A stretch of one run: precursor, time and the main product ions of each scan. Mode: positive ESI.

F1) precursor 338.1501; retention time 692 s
91.0478|459, 103.0524|371, 105.0628|283, 113.0327|327, 120.0790|649, 121.0453|110, 130.0628|269, 146.0533|157, 261.1574|999, 262.1691|228, 275.0990|105, 286.1059|110, 289.0728|382, 319.0647|109

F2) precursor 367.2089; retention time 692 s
109.0972|60, 136.1065|38, 146.0547|46, 262.1409|46, 284.1276|45, 289.0995|54, 306.1219|41, 323.0788|40, 332.1049|50, 348.1235|66, 350.1159|54, 351.1616|75, 365.2010|94, 367.2065|999

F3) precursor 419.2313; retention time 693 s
95.0796|46, 105.0634|46, 119.0811|55, 302.0976|78, 303.1034|43, 339.2106|45, 360.1460|202, 361.1604|66, 374.1587|86, 389.1866|296, 390.1982|102, 404.2155|43, 417.2835|40, 419.2313|999

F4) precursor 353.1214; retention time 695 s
96.0406|33, 103.0538|67, 105.0486|112, 132.0612|33, 133.0479|38, 136.0512|45, 178.0560|68, 277.0959|30, 289.1143|35, 307.1173|999, 308.1215|252, 309.1068|49, 333.1439|47, 353.1265|358

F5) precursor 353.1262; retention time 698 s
103.0501|64, 105.0444|159, 120.0397|59, 132.0517|55, 178.0540|96, 290.1129|77, 307.1174|999, 308.1208|322, 311.1402|55, 323.1287|68, 335.0995|55, 336.1691|52, 351.1422|67, 353.1282|269

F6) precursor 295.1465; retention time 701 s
95.0849|333, 103.0801|370, 105.0344|285, 106.0580|328, 108.0486|279, 120.0811|752, 121.0910|446, 124.0247|311, 131.9737|274, 260.1855|290, 263.1297|263, 266.1891|354, 278.1485|403, 295.1509|999

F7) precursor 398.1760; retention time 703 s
107.0437|119, 132.0688|163, 147.0924|999, 148.0969|224, 287.1361|157, 329.1999|255, 338.1268|134, 344.2295|114, 351.1490|235, 353.1363|116, 378.0349|125, 380.1508|269, 396.1773|125, 396.2775|139

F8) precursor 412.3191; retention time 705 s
98.0940|183, 105.0630|20, 132.0407|11, 278.0980|13, 279.1166|14, 352.1474|12, 366.2336|13, 394.3322|15, 395.3151|13, 396.1131|15, 396.2848|36, 397.2874|16, 410.2995|176, 412.3188|999

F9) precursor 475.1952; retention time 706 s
107.0825|196, 110.9807|125, 267.1115|178, 301.0756|123, 309.1236|999, 310.1222|378, 387.1366|155, 403.1489|125, 430.1459|186, 433.2154|123, 456.2576|178, 457.1747|171, 458.3063|151, 473.2022|242

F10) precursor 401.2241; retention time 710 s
270.0643|325, 299.0779|463, 325.1687|422, 329.1946|999, 340.1821|592, 343.1703|492, 345.1194|296, 347.1986|281, 357.1881|540, 381.1758|437, 384.1821|307, 385.1854|732, 386.2007|633, 399.2104|562

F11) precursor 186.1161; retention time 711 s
96.9999|391, 104.0372|999, 106.0654|283, 109.0651|358, 118.0452|291, 118.9398|308, 126.0322|175, 144.0402|83, 167.1239|233

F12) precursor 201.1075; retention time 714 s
91.0455|279, 102.0401|159, 103.0560|383, 104.0214|364, 105.0621|492, 115.0456|143, 117.0519|290, 118.0359|186, 119.0490|999, 120.0495|550, 130.0710|263, 144.0363|205, 192.0633|155, 201.1042|457

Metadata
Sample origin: Streptomyces
MS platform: micrOTOF-Q II
Preparation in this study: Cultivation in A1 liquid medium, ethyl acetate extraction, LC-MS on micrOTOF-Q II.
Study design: Marine bacteria isolated from Brazilian waters were grown in A1 liquid medium and extracted with ethyl acetate. The design compares different isolates against a medium-only control.
Material: bacterial culture extract
Method: micrOTOF-Q II
Medium: A1 liquid medium
Extract: ethyl acetate
Strain: BRB-033
Dataset: Marine Bacteria from Sao / Brazil
MassIVE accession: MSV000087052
